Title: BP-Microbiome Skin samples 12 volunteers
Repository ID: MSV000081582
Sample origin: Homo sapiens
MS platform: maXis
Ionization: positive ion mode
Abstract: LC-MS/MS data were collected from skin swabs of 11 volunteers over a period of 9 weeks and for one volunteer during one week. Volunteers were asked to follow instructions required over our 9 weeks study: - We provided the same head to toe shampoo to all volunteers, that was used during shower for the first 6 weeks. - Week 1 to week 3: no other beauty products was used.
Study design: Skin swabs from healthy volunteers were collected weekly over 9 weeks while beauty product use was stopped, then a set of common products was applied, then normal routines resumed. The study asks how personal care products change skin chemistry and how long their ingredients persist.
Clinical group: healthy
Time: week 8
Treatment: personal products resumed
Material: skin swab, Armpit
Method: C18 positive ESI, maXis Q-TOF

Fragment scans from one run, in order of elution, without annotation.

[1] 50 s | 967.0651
MZ,height
355.7625,20
433.9428,21
451.9786,21
488.4794,23
519.0346,24
737.9744,24
749.0974,20
754.3625,20
922.0081,100
923.0162,24

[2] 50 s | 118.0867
MZ,height
98.9912,4
118.0871,100

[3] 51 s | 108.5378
MZ,height
97.5154,36
98.5114,100
99.9548,27
106.5226,41
108.5386,29

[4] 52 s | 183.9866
MZ,height
78.0625,38
84.9564,39
121.0930,48
125.9870,38
131.9808,60
137.0762,42
141.9614,77
156.0399,39
159.9704,100
167.1059,50

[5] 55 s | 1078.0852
MZ,height
140.0738,12
154.1015,11
154.1607,11
157.0496,13
157.0837,100
158.0227,11
452.8326,17
497.0091,10
663.9118,10
988.8610,11

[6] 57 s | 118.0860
MZ,height
117.0997,7
117.9712,15
118.0863,100
118.1125,10

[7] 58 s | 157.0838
MZ,height
116.9787,25
134.9732,16
157.0835,100

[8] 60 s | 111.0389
MZ,height
77.9974,57
87.0050,58
88.0252,67
96.0134,67
98.9377,32
99.0129,100

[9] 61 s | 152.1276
MZ,height
99.0821,45
113.9624,54
117.0937,100
130.9799,45
133.9542,49
134.9616,58
135.0054,35
135.0983,67
152.1261,55

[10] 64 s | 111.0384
MZ,height
87.0061,95
96.0095,100
99.0129,87

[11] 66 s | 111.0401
MZ,height
74.9742,18
79.0190,52
87.0069,59
96.0095,70
99.0158,100
100.0322,58

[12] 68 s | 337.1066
MZ,height
137.0272,86
139.1412,72
236.9429,67
246.8798,78
254.2904,81
259.8522,72
277.1798,84
303.0004,70
329.1948,100
332.2243,100

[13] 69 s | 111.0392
MZ,height
79.0173,99
87.0079,58
96.0154,100
97.0330,87

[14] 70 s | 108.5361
MZ,height
87.0061,100
87.0394,77
90.9512,66
96.0115,93

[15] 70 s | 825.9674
MZ,height
255.9160,23
320.9300,23
405.9394,19
431.9528,28
490.8368,23
581.9464,21
726.1622,23
769.0984,22
809.9321,22
825.9736,100

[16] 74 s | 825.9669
MZ,height
203.9558,36
229.9180,30
259.9099,27
259.9612,40
332.8950,32
436.8378,31
473.9147,37
501.9581,28
672.4209,34
825.9685,100

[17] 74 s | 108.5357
MZ,height
86.0077,26
97.5139,31
98.5121,100

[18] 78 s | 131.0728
MZ,height
111.0213,61
112.0206,79
113.0624,100
113.9640,69

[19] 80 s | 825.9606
MZ,height
140.0666,26
228.9123,27
264.8946,25
338.8990,35
581.9416,34
673.9371,29
675.7910,26
691.0383,26
693.9574,29
825.9559,100

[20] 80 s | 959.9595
MZ,height
593.9677,25
613.8843,21
617.1542,20
642.8394,22
802.8021,26
819.7032,18
839.7444,23
873.0362,21
957.9986,22
959.9667,100

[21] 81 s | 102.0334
MZ,height
79.0172,100
88.0215,71
97.0388,38

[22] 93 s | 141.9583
MZ,height
109.0029,100
113.9645,93

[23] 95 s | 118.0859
MZ,height
98.9575,26
118.0862,100

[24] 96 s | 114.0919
MZ,height
85.0645,17
114.0926,100

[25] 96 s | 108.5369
MZ,height
90.9474,12
94.9955,11
95.1273,6
97.5153,15
98.5128,100

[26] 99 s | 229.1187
MZ,height
84.0445,27
103.0732,17
118.0854,52
155.1223,26
183.1116,51
211.1034,16
211.1699,19
229.1209,100

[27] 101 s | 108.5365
MZ,height
87.0042,97
96.0057,100
98.0736,21
101.0808,21
101.1228,16

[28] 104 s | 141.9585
MZ,height
85.0645,78
97.0290,100
97.1009,96
98.1012,87
107.0846,96
114.9749,79
118.9630,82
123.9645,72
124.9514,79
125.0995,97

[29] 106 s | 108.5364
MZ,height
87.0027,43
89.6741,22
90.9461,37
96.0088,100
97.5153,42
97.6488,36
98.5126,84
98.5980,22
98.7935,46
99.2187,20

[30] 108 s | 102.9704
MZ,height
79.0191,66
88.0226,100
97.0299,63

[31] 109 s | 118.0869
MZ,height
99.9548,22
102.0525,26
105.8977,20
118.0878,100

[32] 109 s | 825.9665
MZ,height
265.8987,30
315.9390,33
339.9026,31
515.8780,27
632.0492,28
643.6113,33
794.4940,28
805.9658,32
822.0163,30
825.9645,100

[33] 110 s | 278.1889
MZ,height
135.0749,18
149.0219,77
171.0680,59
202.0497,44
226.9167,6
233.1350,100
237.0654,70
261.1324,38

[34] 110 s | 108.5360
MZ,height
86.1442,5
89.5048,45
90.5252,43
90.9513,48
95.0129,90
97.5133,100
98.5115,92

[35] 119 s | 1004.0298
MZ,height
83.0216,25
240.1022,30
338.1128,26
501.1613,28
668.3806,29
751.7599,26
775.8282,26
817.5881,33
944.0019,100
946.0275,26

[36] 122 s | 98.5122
MZ,height
77.0069,58
88.0227,100
96.5108,38
96.9938,70
98.5138,98

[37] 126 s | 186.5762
MZ,height
83.0831,58
95.0148,57
143.0586,54
151.0443,48
155.0108,45
163.0626,61
165.0447,73
166.0653,53
168.1069,55
175.0693,100

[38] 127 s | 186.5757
MZ,height
84.0882,45
155.9752,46
157.0534,45
166.0627,52
167.1341,51
169.0904,53
170.0939,46
170.1260,59
175.0668,100
180.0176,55

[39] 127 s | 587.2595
MZ,height
263.0519,42
297.1433,58
310.1129,46
311.1627,49
313.1169,50
314.1339,51
329.1115,100
450.1525,51
501.1836,51
587.2579,47

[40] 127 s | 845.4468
MZ,height
111.0863,7
229.0719,7
263.0456,8
280.1150,11
297.1419,100
298.1482,16
571.2115,7
571.2931,21
587.2571,12
784.6183,8

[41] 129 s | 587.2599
MZ,height
207.0019,37
253.0998,35
313.1064,37
315.0773,38
332.0865,36
415.1147,41
450.1780,46
501.1804,80
571.0877,40
587.2557,100

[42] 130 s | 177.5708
MZ,height
91.0536,89
113.9645,89
116.8453,9
119.0474,83
141.9621,32
153.9557,74
157.0245,71
159.9727,83
168.8189,100
175.0801,95

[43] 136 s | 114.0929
MZ,height
81.2541,4
97.0701,31
114.0909,100

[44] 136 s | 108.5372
MZ,height
87.0061,38
95.0090,48
97.5133,39
98.5112,100

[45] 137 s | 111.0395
MZ,height
87.0051,70
96.0096,91
99.0136,96
108.0152,85
109.0362,100

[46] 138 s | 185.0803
MZ,height
83.0143,39
125.0639,87
139.0404,29
140.0549,45
153.0541,82
154.0630,52
175.0091,48
177.0188,30
179.9828,54
185.0842,100

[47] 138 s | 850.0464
MZ,height
229.9240,24
239.1696,29
297.9350,25
331.1127,23
369.1173,28
388.9976,25
663.1637,25
737.3365,27
807.9940,100
846.9147,29

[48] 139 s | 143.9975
MZ,height
97.1015,98
116.9658,100
126.9279,84
126.9974,63
143.9993,94

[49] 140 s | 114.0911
MZ,height
86.0611,42
94.0446,37
108.1309,24
114.0895,100

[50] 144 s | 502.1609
MZ,height
140.0690,37
245.1431,43
257.1355,32
285.1093,35
329.9888,51
374.1261,42
379.1182,33
486.4645,40
498.4857,49
502.1622,100

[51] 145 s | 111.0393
MZ,height
74.9725,58
77.9992,99
87.0052,100
96.0057,91
98.8844,29
99.0131,91

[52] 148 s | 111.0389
MZ,height
79.0155,46
87.0013,100
96.0096,42
96.0232,19
97.0290,54
99.0156,77

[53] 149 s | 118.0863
MZ,height
98.9971,9
101.0029,13
118.0877,100

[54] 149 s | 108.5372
MZ,height
86.0113,100
87.0024,19
90.9493,75
98.0204,95

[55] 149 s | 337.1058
MZ,height
139.1107,44
149.0476,50
155.0653,43
164.9082,44
204.0267,50
212.0779,57
232.1661,56
279.1258,39
279.2321,40
337.1079,100

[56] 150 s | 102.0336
MZ,height
88.0233,39
90.5270,100

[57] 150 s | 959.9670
MZ,height
231.0559,56
350.0190,55
537.1331,71
589.9443,62
613.7717,83
647.0505,66
746.0967,54
841.7570,60
924.0220,50
959.9590,100

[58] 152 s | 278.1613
MZ,height
99.0763,51
123.0808,53
148.1172,51
151.0762,54
189.0855,57
225.1504,55
231.1163,63
243.1193,100
244.1264,66
261.1303,58

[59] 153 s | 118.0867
MZ,height
116.0560,8
118.0864,100

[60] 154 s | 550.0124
MZ,height
88.0383,53
131.9716,42
198.0515,48
291.0103,40
327.0416,54
375.7930,44
436.0448,53
526.9902,100
527.9949,57
538.5024,50

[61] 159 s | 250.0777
MZ,height
126.0962,62
128.9516,55
133.0539,67
137.0667,61
140.9857,44
172.0396,61
190.8966,43
216.1707,54
237.0745,44
250.0793,100

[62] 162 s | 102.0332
MZ,height
78.6166,60
88.0249,35
90.5273,49
97.0270,100
99.5318,51
99.5913,14

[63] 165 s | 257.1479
MZ,height
105.0687,100
111.0778,68
129.0645,70
130.0465,75
224.0926,76
229.0958,81
239.0160,71
239.1758,68
240.1206,71
252.1172,73

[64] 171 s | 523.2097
MZ,height
133.0860,48
139.0733,49
219.1004,43
220.0682,87
238.0765,70
239.0837,46
283.0989,42
307.1140,100
504.3091,47
519.0117,43

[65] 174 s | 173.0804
MZ,height
111.0423,63
120.9137,9
127.0759,100
155.0714,78
162.0640,20

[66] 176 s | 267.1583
MZ,height
109.0611,35
144.9695,39
149.0986,28
183.0979,24
208.0673,30
221.1504,23
249.1089,40
250.1170,22
253.1252,23
267.1553,100

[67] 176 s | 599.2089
MZ,height
129.0623,53
164.0771,49
249.1119,51
298.1170,51
373.1348,52
384.0188,52
435.0780,56
435.1609,51
553.5992,53
599.2050,100

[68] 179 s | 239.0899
MZ,height
81.0858,2
137.1226,3
139.0755,9
163.0795,15
205.0445,9
213.0459,13
239.0882,100

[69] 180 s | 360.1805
MZ,height
105.0504,55
137.0667,71
139.0544,46
149.0986,53
163.0763,46
164.0791,81
181.0492,100
240.1390,46
309.1980,61
332.2133,54

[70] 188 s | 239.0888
MZ,height
95.0846,28
103.0571,33
110.0307,33
179.0693,21
195.0998,25
195.1276,26
198.9393,23
223.1206,31
229.0899,35
239.0901,100

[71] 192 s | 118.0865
MZ,height
103.0994,2
118.0860,100

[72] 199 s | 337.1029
MZ,height
127.0714,52
129.0533,50
129.0872,57
140.0784,50
151.0957,46
168.0915,56
233.0818,61
245.1431,54
321.1331,48
337.1062,100

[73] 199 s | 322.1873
MZ,height
99.0802,44
144.0376,48
175.0329,57
256.8232,50
262.0552,44
269.1469,68
292.0999,51
295.1930,42
305.1632,100
320.2005,51

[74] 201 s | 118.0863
MZ,height
101.0568,8
118.0864,100

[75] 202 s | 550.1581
MZ,height
115.9625,43
133.9728,46
157.0621,45
206.0678,46
207.0592,44
234.0814,100
277.0938,44
519.1522,53
527.0000,51
550.1642,50

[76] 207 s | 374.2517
MZ,height
101.0569,28
108.0524,23
135.1152,27
165.0921,26
209.0808,27
316.1581,24
337.2217,23
339.1774,24
369.8091,27
374.2527,100

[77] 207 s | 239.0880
MZ,height
130.9686,26
133.0883,34
168.1121,27
179.1039,40
196.1286,29
215.9980,24
221.0233,31
223.1280,38
226.0640,29
239.0916,100

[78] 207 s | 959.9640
MZ,height
309.1597,50
343.1245,48
353.1911,50
497.7626,60
579.2117,48
707.6561,52
766.0201,47
869.9736,57
957.9747,60
959.9642,100

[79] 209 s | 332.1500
MZ,height
114.0941,57
149.0583,100
182.0638,54
211.1700,52
238.0520,41
239.0652,50
255.1050,62
281.1776,64
287.1403,61
315.0676,56

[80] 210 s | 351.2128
MZ,height
128.0750,62
129.0894,51
147.1004,52
181.0860,60
193.1389,62
263.0892,55
275.0294,52
313.7943,46
314.1642,49
351.2125,100

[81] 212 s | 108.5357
MZ,height
87.0079,44
98.5156,100
100.2690,24

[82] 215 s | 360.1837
MZ,height
91.0385,61
105.0280,53
163.0769,100
209.0807,54
223.1414,47
286.0667,66
317.2158,56
319.1377,51
325.2024,52
326.2008,48

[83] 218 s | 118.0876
MZ,height
118.0860,100

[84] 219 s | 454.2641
MZ,height
111.0485,51
140.0689,40
141.0517,39
155.0668,66
173.0870,78
283.0674,35
305.1566,45
310.1320,37
397.0805,36
454.2625,100

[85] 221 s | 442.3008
MZ,height
103.0755,19
129.0924,16
133.0873,10
147.1011,9
161.1164,7
265.1504,7
287.1403,7
425.2754,11
426.2892,7
442.3011,100

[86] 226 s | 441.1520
MZ,height
83.0850,52
126.8407,45
213.1273,45
231.1314,44
298.1719,45
324.1826,42
404.2672,39
407.1902,38
439.2177,45
441.1563,100

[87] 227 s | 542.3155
MZ,height
125.0315,27
155.0717,26
173.0814,39
197.1350,24
220.8697,25
261.1373,25
350.9681,24
507.4873,44
528.9774,28
542.3181,100

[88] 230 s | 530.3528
MZ,height
89.0634,12
103.0762,13
129.0894,13
147.0998,13
231.1737,12
237.0592,9
261.1002,9
459.2681,9
495.2332,9
530.3536,100

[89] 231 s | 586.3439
MZ,height
133.0860,48
155.0714,43
173.0812,79
199.0991,44
208.0931,40
305.1629,42
316.0732,42
439.2135,47
569.3039,70
586.3420,100

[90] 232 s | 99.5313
MZ,height
79.0155,33
79.7328,7
90.5252,40
94.3726,3
97.0056,40
99.5303,100

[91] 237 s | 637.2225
MZ,height
97.0330,37
177.0587,30
203.0626,43
245.8784,34
279.1029,43
381.1960,41
429.2390,32
438.2061,33
440.1537,46
637.2280,100

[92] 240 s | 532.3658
MZ,height
103.0753,100
113.9816,53
189.0992,46
232.1057,49
268.1922,68
272.9532,51
322.2064,47
474.1227,45
507.4899,45
514.9935,46

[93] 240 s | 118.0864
MZ,height
116.9636,11
118.0303,12
118.0861,100
118.1081,23

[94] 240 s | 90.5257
MZ,height
79.0183,50
79.0403,16
79.1269,13
88.0213,100

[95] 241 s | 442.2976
MZ,height
100.0463,26
103.0780,22
139.1108,21
147.1366,28
181.0273,23
198.0907,21
221.1150,24
283.9023,22
392.2354,24
442.2995,100

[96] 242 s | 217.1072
MZ,height
100.0482,77
111.0800,72
135.0770,78
149.1351,95
155.0692,73
170.0768,100
173.0791,94
175.9520,84
180.9497,69
181.9834,88

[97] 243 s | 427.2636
MZ,height
97.1074,36
168.1070,29
173.0948,34
173.1183,35
207.0535,29
226.9497,30
308.1226,30
313.1010,29
385.1962,30
427.2683,100

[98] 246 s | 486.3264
MZ,height
103.0744,27
111.0611,8
147.1013,17
225.1116,8
235.1563,16
238.0981,9
385.2313,11
417.1790,9
465.1662,9
486.3266,100

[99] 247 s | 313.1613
MZ,height
123.0764,39
149.0623,34
212.1969,45
232.1117,34
237.0991,54
243.0529,42
274.1072,36
276.1362,35
297.2024,51
313.1571,100

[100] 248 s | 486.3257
MZ,height
103.0744,72
127.0758,39
191.0669,39
207.1421,64
250.1829,39
310.2196,41
325.1463,52
469.1533,39
484.3140,48
486.3265,100
